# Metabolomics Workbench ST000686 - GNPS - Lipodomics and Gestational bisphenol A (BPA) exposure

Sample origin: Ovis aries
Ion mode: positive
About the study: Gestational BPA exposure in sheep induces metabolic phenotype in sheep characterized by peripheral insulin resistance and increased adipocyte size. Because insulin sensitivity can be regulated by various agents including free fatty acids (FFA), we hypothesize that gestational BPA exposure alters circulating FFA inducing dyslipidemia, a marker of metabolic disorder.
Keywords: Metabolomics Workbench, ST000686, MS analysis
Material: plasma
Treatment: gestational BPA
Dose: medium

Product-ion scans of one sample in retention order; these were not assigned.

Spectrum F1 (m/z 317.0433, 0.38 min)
#mass/charge	RA (%)
136.940	100
218.943	39
234.917	15

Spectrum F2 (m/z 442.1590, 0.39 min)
#mass/charge	RA (%)
112.895	100
276.900	43
114.891	42
278.898	37
277.903	28
292.870	25
270.828	18
424.145	15
136.940	14
360.731	14
261.928	11
268.829	10
246.782	8
262.755	7
294.870	7
344.757	7
96.919	7
260.926	6
302.743	6
218.942	6
196.073	6
326.788	6
284.969	5
360.052	5
284.800	4
219.945	4
244.787	4
210.874	4
301.947	3
286.797	3
120.966	2
276.921	2

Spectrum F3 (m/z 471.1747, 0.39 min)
#mass/charge	RA (%)
136.939	100
218.942	68
290.904	63
314.986	13
330.953	12
112.896	12
166.949	11
373.079	9
389.107	9
208.961	8
430.265	8
306.911	7
371.137	7
234.918	7
276.903	7
116.892	4
150.975	4
291.076	4
291.095	4
267.110	4
450.808	3
410.908	3
389.039	3
307.044	3
289.084	3
281.124	3
114.894	3
208.996	2
192.965	2

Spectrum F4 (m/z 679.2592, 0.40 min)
#mass/charge	RA (%)
580.899	100
316.919	81
136.939	74
318.918	71
480.925	55
482.923	52
218.943	52
234.916	48
498.899	44
581.909	41
300.943	39
236.914	38
220.939	37
302.945	36
679.259	33
515.003	32
496.898	31
483.189	31
400.918	30
319.921	27
138.937	26
334.893	26
292.877	23
433.006	21
332.895	21
499.898	20
581.163	19
382.950	19
268.997	18
294.874	18
416.898	18
398.919	17
481.924	17
596.862	16
483.930	15
578.903	15

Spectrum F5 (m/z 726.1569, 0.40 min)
#mass/charge	RA (%)
292.874	100
628.792	52
546.786	52
300.945	48
562.929	46
448.809	41
530.815	36
464.953	28
464.784	26
268.831	25
546.953	25
316.919	23
112.895	22
570.826	19
218.941	19
234.917	19
472.855	18
308.848	18
136.939	18
562.765	17
480.923	17
284.973	17
332.893	16
448.979	13
432.831	13
726.158	13
398.920	13
276.901	12
530.841	11
382.951	11
390.851	10
474.850	9
628.954	9
294.871	9
366.805	9
514.838	8

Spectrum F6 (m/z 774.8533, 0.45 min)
#mass/charge	RA (%)
316.919	100
774.851	95
594.873	83
496.897	79
578.900	59
676.875	41
480.924	36
398.922	32
218.942	30
300.944	28
234.916	27
414.895	26
332.893	26
512.870	18
136.940	17
610.847	12
382.949	4
692.848	3

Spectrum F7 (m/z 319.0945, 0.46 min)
#mass/charge	RA (%)
138.937	100
319.093	66
136.939	55
220.940	45
218.942	23
236.914	21
94.929	8
274.908	7
301.215	2
220.901	2

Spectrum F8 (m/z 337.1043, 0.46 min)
#mass/charge	RA (%)
337.104	100
138.937	17
236.914	9
238.915	8
140.936	5
194.903	3
136.940	3
178.870	3
176.874	2
172.905	2
292.876	1
192.903	1
112.894	1
136.975	1
254.915	1
96.928	1
255.077	1
94.929	1
255.098	1
277.060	1
239.078	1
209.131	1
292.900	1

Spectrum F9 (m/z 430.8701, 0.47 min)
#mass/charge	RA (%)
234.915	100
136.939	87
332.892	72
430.869	8
119.085	4
176.874	3
235.057	3
251.030	3
234.167	3

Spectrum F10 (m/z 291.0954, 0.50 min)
#mass/charge	RA (%)
291.099	100
94.930	31
242.144	11
199.111	10
150.978	9
224.136	8
210.116	8
209.140	8
203.072	8
164.113	7
147.112	7
145.102	7
136.940	6
274.205	6
105.072	6
231.039	5
208.960	5
133.066	4
274.169	3
259.137	3
192.908	2
128.060	2
96.927	2

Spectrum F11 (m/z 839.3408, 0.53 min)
#mass/charge	RA (%)
453.166	100
425.134	34
839.335	13

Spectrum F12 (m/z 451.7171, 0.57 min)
#mass/charge	RA (%)
415.303	100
388.189	79
433.318	73
332.135	62
435.363	44
435.166	42
395.098	32
416.309	25
396.104	24
239.146	19
114.896	17
434.326	17
183.040	16
392.116	16
332.158	15
331.135	15
207.134	12
354.074	8

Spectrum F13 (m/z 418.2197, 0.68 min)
#mass/charge	RA (%)
418.219	100
120.088	86
119.084	81
121.091	23
135.080	5
136.083	5
122.095	5
298.130	2
117.068	2
118.072	2
134.066	2
400.217	2
91.054	2
133.063	2

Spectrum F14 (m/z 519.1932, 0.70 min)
#mass/charge	RA (%)
437.192	100
519.195	11
459.177	7

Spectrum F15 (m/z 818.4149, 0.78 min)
#mass/charge	RA (%)
387.192	100
415.210	67
432.237	27
404.219	24
818.421	21
331.128	16
119.085	13
135.078	5
281.137	3
295.116	2

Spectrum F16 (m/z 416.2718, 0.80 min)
#mass/charge	RA (%)
119.085	100
120.089	65
135.080	6
136.083	4
133.064	3
282.141	2
117.069	2

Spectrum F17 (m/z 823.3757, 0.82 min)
#mass/charge	RA (%)
437.191	100
823.376	39
409.173	17

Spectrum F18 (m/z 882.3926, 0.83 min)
#mass/charge	RA (%)
437.195	100
468.183	82
467.180	62
454.167	16
453.163	14
468.121	8
514.312	7
470.216	6
467.202	6
468.282	6
514.173	4
865.374	4
467.276	3
822.377	2

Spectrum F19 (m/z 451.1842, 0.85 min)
#mass/charge	RA (%)
331.129	100
395.101	90
387.192	52
433.152	45
377.090	40
175.015	27
165.029	14
339.037	13
275.067	13
391.162	10
321.026	10
231.076	8
313.119	8
147.021	7
337.118	7
181.025	6
369.181	6
117.010	4
227.046	4
303.124	4
119.085	4
83.050	4
135.020	3
410.174	3
283.113	2
330.072	2
434.183	2
257.060	2
317.136	2
120.089	2

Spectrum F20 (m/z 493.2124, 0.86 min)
#mass/charge	RA (%)
451.162	100
493.211	84
331.129	42
395.100	36
433.154	25
387.192	17
377.090	13
175.015	8
165.030	5
275.067	5
339.039	4
476.298	3
321.029	3
231.079	3

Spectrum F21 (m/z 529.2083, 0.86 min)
#mass/charge	RA (%)
473.145	100
529.207	53
409.173	22

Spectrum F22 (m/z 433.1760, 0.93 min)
#mass/charge	RA (%)
416.212	100
119.084	42
120.088	20
135.079	13
282.140	11
433.174	9
136.082	7
281.136	6
133.063	4
134.067	3

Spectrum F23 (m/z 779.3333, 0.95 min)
#mass/charge	RA (%)
437.191	100
365.135	64
779.337	24
381.111	6
437.151	3

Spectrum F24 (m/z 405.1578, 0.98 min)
#mass/charge	RA (%)
349.096	100
405.161	100
293.034	27
175.014	24
133.062	10
345.230	8
337.177	7
227.044	6
388.189	5
187.109	5
119.028	4
231.077	4
159.118	4
83.050	3
57.073	2
261.109	2

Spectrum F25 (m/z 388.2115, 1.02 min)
#mass/charge	RA (%)
371.198	100
388.211	76
315.135	63
371.314	34
175.014	18
129.057	14
371.243	13
259.070	10
147.066	10
185.133	8
163.074	8
88.113	8
332.134	7
328.080	7
314.125	7
259.190	6
105.068	5
371.089	4
321.238	4
111.044	4
221.157	3
217.153	3
74.097	3
101.059	3
241.179	3
85.071	3
157.101	3

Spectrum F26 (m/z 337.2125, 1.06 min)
#mass/charge	RA (%)
337.214	100
133.064	20
187.110	6
216.950	6
159.116	6
119.084	4
59.062	4
319.222	3
305.208	3
105.069	2
129.067	2
319.263	2
131.087	1
144.091	1
249.178	1
157.098	1
169.100	1
277.177	1
145.098	1
130.076	1
79.054	1
135.117	1
301.275	1
203.105	1
109.029	1
98.980	1
97.067	1
172.089	1

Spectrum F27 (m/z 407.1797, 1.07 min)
#mass/charge	RA (%)
407.179	100
351.092	6
343.223	3
347.160	3
347.148	2
319.269	2
389.282	2
389.294	2
133.063	2
195.119	2
339.183	1
89.067	1
305.114	1

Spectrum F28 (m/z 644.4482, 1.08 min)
#mass/charge	RA (%)
230.247	100
644.452	53
584.255	8
415.252	4
459.276	4
274.269	3
366.138	3

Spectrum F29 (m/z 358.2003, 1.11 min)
#mass/charge	RA (%)
358.199	100
256.962	86
341.091	84
309.243	36
313.144	33
341.269	22
309.197	22
281.246	20
274.972	20
149.020	20
341.304	19
91.055	18
298.955	16
83.090	10
291.230	10
253.143	9
281.210	9
115.040	8
205.083	8
265.256	7
213.153	7
123.116	6
340.001	6
323.254	6
317.215	6
255.231	5
233.031	5
179.106	5
161.137	4
342.098	4
85.067	4
273.220	4
57.071	3
214.947	3
181.126	3
193.119	2

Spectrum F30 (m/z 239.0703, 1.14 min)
#mass/charge	RA (%)
163.075	100
105.035	39
197.087	32
59.052	29
155.051	15
221.186	14
69.072	13
84.083	11
77.040	11
133.082	11
207.087	9
180.981	8
137.092	7
89.059	6
81.072	5
222.157	5
220.919	5
203.179	4
97.101	3

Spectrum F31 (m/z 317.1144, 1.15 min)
#mass/charge	RA (%)
317.113	100
282.249	15
256.963	14
300.260	8
196.948	6
246.227	5
274.976	2
299.271	2
300.237	2
256.265	1
214.950	1
264.233	1
123.116	1
300.177	1
57.076	1
274.276	1
258.251	1
155.142	1
231.083	1
204.183	1
86.096	1
81.071	1
55.057	1
121.099	1
97.102	1

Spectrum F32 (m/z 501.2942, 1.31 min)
#mass/charge	RA (%)
501.294	100
59.062	36
381.225	5
471.232	4
375.965	3
119.086	2
198.972	1
59.083	1
86.071	1

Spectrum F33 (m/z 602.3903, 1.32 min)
#mass/charge	RA (%)
544.337	100
602.391	12
184.073	11
526.327	7
542.322	6
483.245	6
104.107	4

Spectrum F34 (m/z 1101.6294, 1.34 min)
#mass/charge	RA (%)
1101.626	100
582.294	14
558.295	13
523.223	2
566.314	1
499.218	1
542.319	1
1085.657	1
1098.095	1
647.438	1

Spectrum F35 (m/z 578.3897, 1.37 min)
#mass/charge	RA (%)
520.338	100
184.072	16
578.390	11
502.329	6
451.164	5
561.272	4
104.107	3

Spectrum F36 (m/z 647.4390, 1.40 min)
#mass/charge	RA (%)
647.439	100
104.107	20
461.288	3
133.085	3
566.327	3
521.350	2
548.266	1
544.219	1
629.279	1
60.083	1
177.112	1
414.197	1
347.194	1

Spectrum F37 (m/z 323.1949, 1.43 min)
#mass/charge	RA (%)
323.195	100
262.982	11
305.246	4
104.992	4
305.216	3
177.042	1
123.119	1
263.204	1
143.082	1
135.118	1
57.077	1
83.086	1

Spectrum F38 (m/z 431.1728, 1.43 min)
#mass/charge	RA (%)
431.174	100
375.109	15
223.051	8
273.180	7
319.051	6
279.114	5
243.016	4
269.209	3
251.185	3
147.121	3
133.065	2
271.206	2
335.190	2
83.051	2
184.074	2
215.139	2
205.040	2
312.297	1
297.127	1
161.037	1
159.084	1
223.065	1
104.992	1
396.314	1
57.074	1
320.199	1
279.125	1
243.174	1

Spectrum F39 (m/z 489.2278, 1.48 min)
#mass/charge	RA (%)
489.226	100
105.070	28
430.242	15
119.049	8
369.169	7
249.111	5
383.151	5
392.344	5
472.284	5
429.230	4
209.130	3
429.144	3
119.084	3
293.097	3
445.185	3
229.085	3
265.116	3
267.161	2
404.323	2
135.079	2
120.088	1
59.069	1
207.117	1
431.200	1
103.057	1
387.169	1
100.111	1
105.111	1
79.059	1

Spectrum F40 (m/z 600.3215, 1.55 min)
#mass/charge	RA (%)
415.253	100
133.086	31
177.111	17
89.060	13
583.440	12
518.320	9
221.138	6
600.323	6
371.227	5
459.248	4
327.200	4
265.165	3
598.535	3
309.190	2
